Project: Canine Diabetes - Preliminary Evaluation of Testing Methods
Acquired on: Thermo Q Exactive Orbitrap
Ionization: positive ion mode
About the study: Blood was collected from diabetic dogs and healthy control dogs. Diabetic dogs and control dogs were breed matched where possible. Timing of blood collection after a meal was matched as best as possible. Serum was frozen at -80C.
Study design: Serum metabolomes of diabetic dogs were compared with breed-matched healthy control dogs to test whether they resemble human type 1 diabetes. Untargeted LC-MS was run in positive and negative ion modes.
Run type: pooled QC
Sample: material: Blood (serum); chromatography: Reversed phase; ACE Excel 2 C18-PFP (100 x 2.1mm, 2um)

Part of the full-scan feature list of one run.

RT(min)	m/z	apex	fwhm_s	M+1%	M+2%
1.91	137.0089	1.2e5	3	-	-
1.91	289.9806	1.1e5	3	-	-
1.92	236.9978	4.4e5	7	-	-
1.92	262.9967	3.6e5	7	-	-
1.92	292.9583	3.1e5	7	-	-
1.92	219.9933	2.6e5	6	21	-
1.92	103.0389	2.0e5	93	-	-
1.92	128.9774	1.8e5	2	-	-
1.92	326.9941	1.4e5	3	-	-
1.92	164.0551	1.3e5	5	-	-
1.92	105.0367	1.1e5	2	-	-
1.92	123.0115	1.0e5	3	-	-
1.92	157.5280	5.4e5	6	-	-
1.92	242.9822	3.9e5	8	13	-
1.92	113.5047	2.2e5	3	-	-
1.92	171.1487	1.7e5	92	-	-
1.92	169.0104	1.5e5	6	-	-
1.92	169.0358	1.4e5	4	-	-
1.92	219.9663	1.4e5	4	-	-
1.92	334.9797	1.1e5	1	-	-
1.92	235.0018	9.6e4	4	-	-
1.92	134.0045	2.1e5	7	-	-
1.92	288.9831	1.3e5	3	-	-
1.92	139.5173	1.1e5	5	-	-
1.93	131.5151	4.2e5	4	-	-
1.93	160.0305	2.4e5	4	-	-
1.93	111.0391	1.7e5	9	-	-
1.93	290.9815	1.2e5	7	-	-
1.93	177.5341	9.9e4	1	-	-
1.93	148.5226	7.0e5	8	-	-
1.93	248.9913	4.3e5	8	10	-
1.93	291.9507	1.5e5	5	-	-
1.93	108.5363	1.1e5	4	-	-
1.93	230.9802	1.6e5	4	-	-
1.93	238.9667	9.8e4	3	-	-
1.94	101.5276	1.1e5	16	-	-
1.95	97.0284	1.8e5	17	-	-
1.96	121.0720	2.0e5	10	-	-
1.99	142.9618	1.0e5	5	-	-
1.99	132.0035	1.4e5	17	-	-
2.00	148.0183	1.7e5	15	-	-
2.00	97.9913	1.0e5	17	-	-
2.01	152.9972	1.7e5	15	-	-
2.01	93.0154	1.1e5	14	-	-
2.01	104.5233	1.0e5	12	-	-
2.01	142.9615	1.0e5	1	-	-
2.02	164.9479	1.8e5	15	-	-
2.03	223.9879	1.2e5	16	-	-
2.03	131.9740	1.1e5	15	-	-
2.05	116.0526	1.8e5	82	-	-
2.07	120.0767	1.3e5	16	-	-
2.07	160.9722	1.0e5	14	-	-
2.08	142.9617	1.2e5	7	-	-
2.08	149.9402	1.0e5	13	-	-
2.08	128.0191	4.7e5	15	-	-
2.08	106.9918	1.9e5	17	-	-
2.08	166.9861	1.6e5	14	-	-
2.08	126.9896	1.3e5	15	-	-
2.09	162.0071	2.3e5	15	-	-
2.09	161.9689	1.8e5	14	-	-
2.09	180.9895	1.3e5	15	-	-
2.09	88.5248	1.3e5	15	-	-
2.09	82.0263	1.1e5	16	-	-
2.09	122.0191	4.3e5	16	-	-
2.09	100.0291	1.1e5	15	-	-
2.10	113.9636	4.8e5	16	-	-
2.10	92.5223	2.2e5	15	-	-
2.10	200.9719	1.1e5	15	-	-
2.11	139.9820	7.5e5	16	-	-
2.11	158.0026	3.8e5	16	6	-
2.11	150.0139	3.8e5	15	-	-
2.11	171.9915	3.2e5	15	-	-
2.11	167.9768	1.2e5	15	-	-
2.11	176.9715	1.1e5	14	-	-
2.11	91.0243	1.0e5	14	-	-
2.11	91.0274	6.2e5	15	-	-
2.11	120.0235	3.4e5	16	-	-
2.11	83.0216	3.2e5	13	-	-
2.11	139.9632	3.2e5	16	-	-
2.11	100.0328	2.7e5	16	-	-
2.11	130.0079	2.4e5	17	-	-
2.11	97.0077	1.5e5	16	-	-
2.11	143.9586	1.4e5	17	-	-
2.11	162.9971	1.2e5	16	-	-
2.11	81.5206	6.1e5	15	-	-
2.11	176.9803	1.1e5	14	-	-
2.11	144.9610	1.0e5	15	-	-
2.12	70.0126	7.2e5	16	-	-
2.12	116.9661	4.3e5	15	-	-
2.12	99.0033	2.9e5	15	-	-
2.12	157.9736	2.2e5	15	-	-
2.13	126.9981	3.2e5	15	-	-
2.13	186.9806	2.1e5	15	-	-
2.13	105.0033	2.1e5	15	-	-
2.13	144.9920	1.4e5	13	14	-
2.13	158.9611	4.2e5	15	-	-
2.13	135.9453	1.6e5	15	-	-
2.13	186.9560	1.2e5	15	-	-
2.13	151.0348	1.1e5	15	-	-
2.13	137.9868	9.5e4	15	-	-
2.14	130.9651	6.2e5	15	-	-
2.14	125.0026	2.1e5	15	-	-
2.14	79.5195	1.5e5	16	-	-
2.15	110.0086	1.4e5	17	-	-
2.15	142.9621	1.2e5	3	-	-
2.16	90.0060	2.8e5	1	-	-
2.16	134.9867	2.3e5	16	-	-
2.16	177.0139	2.0e5	2	-	-
2.17	101.0597	3.2e5	252	-	-
2.17	81.0004	1.7e5	1	-	-
2.17	156.0418	1.5e5	12	-	-
2.17	112.5156	3.0e5	3	-	-
2.17	108.0166	2.7e5	3	-	-
2.17	118.5056	1.8e5	3	-	-
2.17	212.9431	1.2e5	3	-	-
2.17	120.5224	1.0e5	2	-	-
2.17	220.9762	1.9e5	3	-	-
2.17	223.9739	1.8e5	3	-	-
2.17	122.5290	1.5e5	3	-	-
2.18	111.5171	6.8e5	3	-	-
2.18	70.0126	5.9e5	1	-	-
2.18	90.0060	3.9e5	1	-	-
2.18	109.5000	2.2e5	3	-	-
2.18	131.0325	1.6e5	2	-	-
2.18	226.0008	1.5e5	2	-	-
2.18	210.9923	1.0e5	3	-	-
2.18	81.0002	3.3e5	1	-	-
2.18	225.0099	1.6e5	4	-	-
2.18	202.9849	2.4e5	3	-	-
2.18	216.9850	1.5e5	2	-	-
2.19	213.0164	2.4e5	4	-	-
2.19	102.0157	1.3e5	3	-	-
2.19	475.0601	1.0e5	4	-	-
2.19	239.0159	1.5e5	3	-	-
2.19	165.0155	1.5e5	3	-	-
2.19	293.0649	1.5e5	2	-	-
2.19	274.9862	1.5e5	2	-	-
2.19	102.5119	1.3e5	3	-	-
2.19	336.9804	1.2e5	2	-	-
2.20	244.9532	1.1e5	3	-	-
2.20	150.5081	6.2e5	5	-	-
2.20	208.9952	2.0e5	8	-	-
2.20	104.1070	1.4e5	15	-	-
2.20	152.5062	1.0e5	3	-	-
2.20	129.0548	3.4e5	7	-	-
2.20	154.0835	1.8e5	2	-	-
2.20	163.0196	1.6e5	2	-	-
2.20	99.9952	1.5e5	3	-	-
2.20	162.5335	3.5e5	4	-	-
2.20	334.9825	2.3e5	3	-	-
2.21	109.0316	2.0e5	3	-	-
2.21	189.0187	1.7e5	3	-	-
2.21	189.0357	1.6e5	2	-	-
2.21	172.0365	1.4e5	2	-	-
2.21	134.0317	5.9e5	4	-	-
2.21	152.0045	5.5e5	4	-	-
2.21	149.0264	4.0e5	4	-	-
2.21	381.0099	2.5e5	5	-	-
2.21	211.0377	1.9e5	2	-	-
2.21	319.0104	3.1e5	6	-	-
2.21	290.9996	2.5e5	4	-	-
2.21	204.5402	2.5e5	2	-	-
2.21	303.0015	1.9e5	3	-	-
2.21	88.0258	1.9e5	2	-	-
2.21	192.0229	1.8e5	4	-	-
2.22	227.0762	7.2e5	3	-	-
2.22	176.9662	4.9e5	5	-	-
2.22	205.0367	2.5e5	3	-	-
2.22	333.0318	2.3e5	2	-	-
2.22	297.0111	3.7e5	4	-	-
2.22	134.5326	1.5e5	3	-	-
2.22	313.0613	1.5e5	2	-	-
2.22	96.0058	2.6e5	2	-	-
2.22	193.0193	2.6e5	5	-	-
2.22	107.0612	1.6e5	3	-	-
2.23	143.5202	7.0e5	4	-	-
2.23	287.0083	1.6e5	3	-	-
2.23	113.0233	1.5e5	232	-	-
2.23	81.0002	5.0e5	3	-	-
2.23	290.0046	2.5e5	2	-	-
2.23	271.0405	2.1e5	4	-	-
2.23	146.0156	1.6e5	3	-	-
2.23	251.0339	1.4e5	2	-	-
2.23	373.0285	2.6e5	5	-	-
2.23	151.0261	1.3e5	1	-	-
2.24	290.0538	1.3e5	2	-	-
2.24	144.5184	1.8e5	2	-	-
2.24	288.0076	1.7e5	1	-	-
2.24	102.5120	1.3e5	4	-	-
2.24	149.0092	4.2e5	4	-	-
2.24	80.9477	1.0e5	2	-	-
2.24	153.0907	9.5e4	141	-	-
2.25	90.0061	4.6e5	2	-	-
2.25	283.0335	3.6e5	4	-	-
2.25	267.0313	2.2e5	6	-	-
2.25	224.9718	1.6e5	3	-	-
2.25	321.0069	1.1e5	5	-	-
2.25	111.0440	1.1e5	214	-	-
2.25	185.0217	3.5e5	8	-	-
2.25	405.0735	2.2e5	2	-	-
2.25	221.9638	1.5e5	4	-	-
2.25	111.5211	1.2e5	3	-	-
2.25	193.0105	5.0e5	7	-	-
2.25	119.0161	3.3e5	10	-	-
2.25	293.0649	1.1e5	2	-	-
2.25	193.9692	1.0e5	1	-	-
2.26	112.5156	3.3e5	3	-	-
2.26	109.5000	2.1e5	3	-	-
2.26	102.0157	1.3e5	2	-	-
2.26	103.0213	3.6e5	28	-	-
2.26	202.9849	2.5e5	3	-	-
2.26	84.0808	2.1e5	4	-	-
2.26	165.0155	1.7e5	3	-	-
2.26	81.5205	4.1e5	2	-	-
2.26	102.0337	2.9e5	2	-	-
2.26	220.9762	1.8e5	3	-	-
2.26	118.5057	1.8e5	3	-	-
2.26	120.5224	1.4e5	2	-	-
2.26	122.5290	1.4e5	3	-	-
2.26	250.9886	1.3e5	2	-	-
2.26	100.0090	1.1e5	3	-	-
2.27	90.0060	4.4e5	2	-	-
2.27	131.0325	1.6e5	3	-	-
2.27	177.0134	1.2e5	2	-	-
2.27	108.0166	2.3e5	3	-	-
2.29	131.0701	1.0e5	220	-	-
2.38	88.0757	2.1e5	234	-	-
2.45	184.9851	5.3e5	232	-	-
2.47	88.5248	1.4e5	215	-	-
2.47	164.1462	1.1e5	4	-	-
2.47	140.1519	2.5e5	4	-	-
2.47	97.0284	1.7e5	144	-	-
2.48	95.1529	1.3e5	4	-	-
2.49	87.0441	2.1e5	206	-	-
2.49	100.9315	9.7e4	215	-	-
2.49	223.9878	1.3e5	238	-	-
2.49	130.0498	9.7e4	214	-	-
2.50	82.0263	1.3e5	155	-	-
2.50	139.9631	3.6e5	217	-	-
2.50	106.9918	2.4e5	204	-	-
2.50	127.0389	1.1e5	224	-	-
2.50	139.1187	2.3e5	4	-	-
2.50	110.0086	1.7e5	219	-	-
2.50	154.0832	1.2e5	3	-	-
2.51	83.0603	6.6e5	8	7	-
2.51	143.0701	1.4e5	214	-	-
2.51	146.9372	1.1e5	204	-	-
2.51	160.1035	3.0e5	4	-	-
2.51	79.5195	1.7e5	219	-	-
2.51	125.0597	1.1e5	206	-	-
2.51	222.0740	9.7e4	4	-	-
2.52	186.9805	2.1e5	228	-	-
2.52	111.0391	1.7e5	10	-	-
2.52	86.9927	1.1e5	202	-	-
2.52	140.1260	2.4e5	4	-	-
2.53	89.0346	2.5e5	327	-	-
2.54	143.9585	1.6e5	213	-	-
2.54	81.0142	9.8e4	226	-	-
2.69	120.0766	1.2e5	204	-	-
2.70	104.5233	1.2e5	3	-	-
2.73	215.0156	1.5e5	15	-	-
2.74	98.9842	3.6e5	324	-	-
2.75	210.0603	2.8e5	16	-	-
2.76	129.0180	1.8e5	18	-	-
2.76	142.9618	1.2e5	13	-	-
2.76	145.5125	2.0e5	16	-	-
2.77	147.0288	1.0e5	16	-	-
2.82	139.0501	1.7e5	4	-	-
2.83	97.5337	9.6e4	29	-	-
2.86	142.9616	1.1e5	3	-	-
2.92	157.9736	2.3e5	216	-	-
2.92	162.0071	2.3e5	204	-	-
2.92	142.9618	1.2e5	4	-	-
2.98	142.9618	1.1e5	5	-	-
3.02	142.9619	1.2e5	5	-	-
3.05	93.0153	1.4e5	80	-	-
3.14	104.1069	1.2e5	231	-	-
3.15	142.9618	1.1e5	6	-	-
3.18	142.9620	1.1e5	4	14	-
3.25	142.9618	1.2e5	8	-	-
3.32	135.9452	2.1e5	206	-	-
3.34	210.0828	2.2e5	4	-	-
3.34	142.0956	6.8e5	5	-	-
3.34	204.0627	1.2e5	4	-	-
3.34	272.0529	1.1e5	5	-	-
3.35	165.0544	6.6e5	5	10	-
3.35	187.0976	2.3e5	5	-	-
3.35	129.0640	1.4e5	4	-	-
3.36	189.1043	4.7e5	5	21	-
3.36	136.0756	4.4e5	5	9	-
3.36	123.0439	1.9e5	15	-	-
3.38	142.9618	1.1e5	8	-	-
3.39	129.0548	1.2e5	15	-	-
3.50	149.9401	1.1e5	215	-	-
3.53	142.9616	1.1e5	5	-	-
3.58	142.9616	1.2e5	4	-	-
3.58	160.9722	1.1e5	217	-	-
3.61	129.0544	1.1e5	14	-	-
3.63	187.9638	1.1e5	209	-	-
3.65	142.9617	1.0e5	2	-	-
3.69	142.9616	1.1e5	4	-	-
3.70	129.0540	1.0e5	2	-	-
3.74	142.9618	1.1e5	4	-	-
3.75	129.0544	1.1e5	8	-	-
3.78	141.5415	1.0e5	5	-	-
3.78	166.0472	2.0e5	5	-	-
3.80	153.9555	1.1e5	184	-	-
3.81	142.9619	1.1e5	5	-	-
3.86	129.0543	1.0e5	2	-	-
3.92	142.9617	1.1e5	3	-	-
3.93	129.0542	1.0e5	6	-	-
3.97	142.9616	9.5e4	2	-	-
3.98	190.0020	9.8e4	208	-	-
4.13	142.9617	1.1e5	14	-	-
4.13	129.0544	9.8e4	11	-	-
4.19	129.0542	9.5e4	3	-	-
4.22	173.0781	3.6e5	6	7	-
4.23	151.0962	1.3e5	7	-	-
4.24	216.0660	1.2e5	6	-	-
4.28	142.9617	1.1e5	6	15	-
4.29	97.0076	1.8e5	202	-	-
4.30	142.9610	1.1e5	2	15	-
4.45	129.0541	9.6e4	6	-	-
4.47	142.9618	1.1e5	13	-	-
4.53	142.9614	1.0e5	2	-	-
4.56	142.9618	1.0e5	4	-	-
4.61	144.9918	1.8e5	238	-	-
4.63	142.9617	1.0e5	4	17	-
4.68	142.9612	9.6e4	2	-	-
4.73	142.9615	9.5e4	3	-	-
4.76	164.9703	9.9e4	201	-	-
4.82	142.9619	1.0e5	18	-	-
4.83	125.0024	2.8e5	203	-	-
4.89	137.9868	1.1e5	276	-	-
4.89	132.9980	1.0e5	201	-	-
4.90	144.9609	1.5e5	203	-	-
4.93	164.9478	2.2e5	203	-	-
4.93	134.9867	2.6e5	204	-	-
4.93	152.9971	2.3e5	203	-	-
4.94	116.9661	5.8e5	203	-	-
4.95	129.0542	9.6e4	3	-	-
5.02	161.9689	1.9e5	212	-	-
5.06	99.0032	3.7e5	205	-	-
5.07	176.9803	1.4e5	206	-	-
5.07	142.9618	1.1e5	11	-	-
5.17	105.0033	3.0e5	202	-	-
5.20	83.0216	4.6e5	208	-	-
5.24	166.9860	3.1e5	180	-	-
5.25	142.9616	9.7e4	2	-	-
5.28	200.9719	1.3e5	204	-	-
5.28	142.9619	9.8e4	17	-	-
5.37	126.9980	4.3e5	205	-	-
5.39	121.0719	1.7e5	212	-	-
5.56	128.0191	5.0e5	216	-	-
5.63	142.9616	9.6e4	3	-	-
5.66	126.0271	1.0e5	160	-	-
5.71	187.9864	1.1e5	218	-	-
5.75	148.0182	1.9e5	74	-	-
5.78	122.0191	6.0e5	245	-	-
5.80	195.9678	1.1e5	57	-	-
5.81	150.0139	6.2e5	85	-	-
5.81	130.0078	3.2e5	85	-	-
5.81	176.0131	1.1e5	67	-	-
5.84	129.0520	1.0e5	37	-	-
5.86	120.0235	4.2e5	254	-	-
5.87	167.9767	1.3e5	252	-	-
5.87	151.0349	2.7e5	174	-	-
5.93	134.0446	1.1e5	35	-	-
5.95	90.0551	3.6e5	57	-	-
5.96	158.0026	6.2e5	79	-	-
5.99	180.9894	2.0e5	58	-	-
5.99	202.1797	1.5e5	3	-	-
6.01	131.9740	1.4e5	272	-	-
6.02	183.9883	1.6e5	57	-	-
6.03	99.0139	1.6e5	8	-	-
6.03	90.5030	9.6e4	9	-	-
6.06	89.5067	2.5e5	9	-	-
6.08	199.9961	1.1e5	73	-	-
6.10	157.0832	6.9e5	3	6	-
6.10	119.0009	1.7e5	83	-	-
6.10	77.9986	1.1e5	6	-	-
6.11	99.0138	2.0e5	6	-	-
6.12	90.5485	1.0e5	13	-	-
6.18	113.9636	6.4e5	310	-	-
6.21	241.1289	2.0e5	2	8	-
6.21	367.1402	1.6e5	2	20	-
6.22	173.0835	1.8e5	2	21	-
6.22	129.9788	1.1e5	276	-	-
6.23	88.0757	1.8e5	10	-	-
6.23	77.9986	1.4e5	7	-	-
6.24	83.5358	1.2e5	108	-	-
6.24	102.0130	1.1e5	44	-	-
6.24	108.5364	1.0e5	4	-	-
6.25	100.0327	5.2e5	94	-	-
6.25	155.0796	3.1e5	3	-	-
6.25	131.0813	2.1e5	48	-	-
6.25	137.0691	2.0e5	3	-	-
6.25	173.1029	1.5e5	3	-	-
6.25	256.0580	1.3e5	3	-	-
6.25	131.0490	1.2e5	3	-	-
